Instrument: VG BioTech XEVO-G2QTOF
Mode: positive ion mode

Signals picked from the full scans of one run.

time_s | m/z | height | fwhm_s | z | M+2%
274 | 156.966 | 2.8e2 | 1 | - | -
274 | 207.065 | 5.6e2 | 3 | - | -
274 | 409.188 | 2.8e2 | 0 | - | -
275 | 112.017 | 4.4e2 | 1 | - | -
275 | 158.003 | 4.4e2 | 1 | - | -
275 | 165.127 | 2.8e2 | 2 | - | -
275 | 823.343 | 2.7e2 | 1 | - | -
275 | 199.990 | 2.7e2 | 5 | - | -
275 | 335.069 | 4.0e2 | 1 | - | -
275 | 171.153 | 3.6e2 | 1 | - | -
276 | 199.987 | 2.8e2 | 1 | - | -
276 | 179.107 | 2.7e2 | 1 | - | -
276 | 175.119 | 2.9e2 | 1 | - | -
276 | 182.986 | 3.1e2 | 3 | - | -
276 | 171.147 | 3.2e2 | 1 | - | -
276 | 112.018 | 4.0e2 | 1 | - | -
276 | 647.128 | 5.4e2 | 2 | - | -
276 | 158.003 | 4.1e2 | 0 | - | -
276 | 526.266 | 2.8e2 | 3 | - | -
277 | 388.170 | 3.0e2 | 1 | - | -
277 | 207.138 | 2.7e2 | 1 | - | -
277 | 797.321 | 3.0e2 | 1 | - | -
277 | 130.967 | 5.6e2 | 5 | - | -
277 | 388.161 | 6.3e2 | 2 | - | -
277 | 416.261 | 2.6e2 | 2 | - | -
277 | 409.091 | 2.6e2 | 3 | - | -
277 | 647.125 | 4.9e2 | 4 | - | -
278 | 409.162 | 2.8e2 | 2 | - | -
278 | 335.063 | 5.8e2 | 3 | - | -
278 | 236.169 | 2.9e2 | 2 | - | -
278 | 171.152 | 2.7e2 | 1 | - | -
278 | 209.157 | 5.9e2 | 1 | - | -
278 | 231.054 | 3.3e2 | 1 | - | -
278 | 127.041 | 3.4e2 | 2 | - | -
279 | 154.992 | 3.1e2 | 1 | - | -
279 | 113.964 | 3.6e2 | 1 | - | -
279 | 169.977 | 2.7e2 | 5 | - | -
279 | 182.984 | 3.8e2 | 1 | - | -
279 | 237.110 | 3.9e2 | 1 | - | -
279 | 128.951 | 3.3e2 | 2 | - | -
